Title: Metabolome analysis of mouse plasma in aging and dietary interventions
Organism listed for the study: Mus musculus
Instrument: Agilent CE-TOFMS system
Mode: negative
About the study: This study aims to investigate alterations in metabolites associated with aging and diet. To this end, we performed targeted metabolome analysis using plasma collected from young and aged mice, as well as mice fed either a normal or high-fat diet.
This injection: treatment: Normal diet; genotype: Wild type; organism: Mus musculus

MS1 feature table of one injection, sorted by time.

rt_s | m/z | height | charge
1355 | 61.235 | 2.3e3 | -
1355 | 121.291 | 2.0e3 | -
1355 | 118.933 | 1.7e3 | -
1355 | 121.534 | 1.7e3 | -
1355 | 118.793 | 1.6e3 | -
1356 | 120.173 | 7.6e3 | -
1356 | 94.992 | 2.0e3 | -
1357 | 123.993 | 2.1e3 | -
1358 | 120.415 | 4.3e3 | -
1358 | 106.025 | 1.9e3 | -
1358 | 121.657 | 1.6e3 | -
1359 | 118.400 | 1.9e3 | -
1359 | 59.887 | 8.2e3 | -
1359 | 120.945 | 2.5e3 | -
1360 | 120.920 | 2.5e3 | -
1360 | 92.470 | 2.2e3 | -
1360 | 144.991 | 2.0e3 | -
1360 | 61.632 | 1.6e3 | -
1360 | 92.632 | 1.6e3 | -
1361 | 61.655 | 1.6e3 | -
1361 | 61.728 | 1.5e3 | -
1362 | 59.959 | 7.1e3 | -
1362 | 121.611 | 1.6e3 | -
1363 | 120.459 | 4.0e3 | -
1363 | 60.184 | 6.9e3 | -
1364 | 123.989 | 2.0e3 | -
1365 | 120.236 | 5.8e3 | -
1365 | 60.618 | 3.5e3 | -
1365 | 121.535 | 1.7e3 | -
1366 | 120.625 | 3.3e3 | -
1367 | 60.166 | 7.1e3 | -
1367 | 61.144 | 2.5e3 | -
1368 | 144.991 | 2.2e3 | -
1368 | 123.993 | 1.8e3 | -
1369 | 61.829 | 1.4e3 | -
1369 | 194.984 | 2.5e3 | -
1370 | 120.204 | 6.1e3 | -
1370 | 61.495 | 1.8e3 | -
1370 | 61.682 | 1.6e3 | -
1371 | 120.587 | 3.6e3 | -
1371 | 118.856 | 1.8e3 | -
1371 | 144.996 | 2.2e3 | -
1371 | 124.034 | 1.7e3 | -
1372 | 58.972 | 4.3e3 | -
1373 | 60.319 | 5.3e3 | -
1373 | 60.455 | 4.2e3 | -
1373 | 60.491 | 4.1e3 | -
1373 | 58.704 | 4.0e3 | -
1373 | 61.172 | 2.3e3 | -
1373 | 119.936 | 7.1e3 | -
1373 | 60.863 | 2.9e3 | -
1373 | 106.025 | 1.9e3 | -
1373 | 94.997 | 1.6e3 | -
1373 | 66.000 | 1.5e3 | -
1375 | 92.526 | 2.1e3 | -
1376 | 58.687 | 4.1e3 | -
1376 | 121.227 | 2.1e3 | -
1377 | 60.636 | 3.6e3 | -
1377 | 61.090 | 3.0e3 | -
1378 | 118.933 | 1.7e3 | -
1379 | 59.778 | 1.1e4 | -
1379 | 118.540 | 1.8e3 | -
1379 | 60.831 | 2.9e3 | -
1379 | 118.888 | 1.6e3 | -
1380 | 60.374 | 4.8e3 | -
1380 | 58.660 | 3.9e3 | -
1380 | 120.881 | 2.5e3 | -
1381 | 194.984 | 2.5e3 | -
1381 | 118.432 | 1.9e3 | -
1381 | 61.112 | 2.7e3 | -
1381 | 121.162 | 2.6e3 | -
1381 | 118.122 | 1.8e3 | -
1382 | 61.390 | 1.9e3 | -
1382 | 118.717 | 1.6e3 | -
1383 | 118.375 | 1.9e3 | -
1383 | 118.755 | 1.7e3 | -
1383 | 123.991 | 1.9e3 | -
1383 | 92.604 | 1.7e3 | -
1383 | 121.765 | 1.5e3 | -
1384 | 92.133 | 1.1e4 | -
1384 | 60.256 | 5.6e3 | -
1384 | 92.336 | 3.1e3 | -
1384 | 61.317 | 2.1e3 | -
1384 | 61.426 | 1.9e3 | -
1385 | 119.988 | 6.1e3 | -
1385 | 60.166 | 6.8e3 | -
1386 | 92.684 | 1.5e3 | -
1387 | 92.191 | 4.8e3 | -
1387 | 92.146 | 1.1e4 | -
1387 | 119.860 | 8.1e3 | -
1387 | 60.441 | 4.2e3 | -
1387 | 60.854 | 2.8e3 | -
1387 | 94.991 | 1.6e3 | -
1387 | 92.654 | 1.5e3 | -
1388 | 118.933 | 1.8e3 | -
1389 | 92.402 | 2.8e3 | -
1389 | 120.946 | 2.6e3 | -
1389 | 92.515 | 2.1e3 | -
1389 | 61.345 | 2.1e3 | -
1390 | 58.576 | 3.3e3 | -
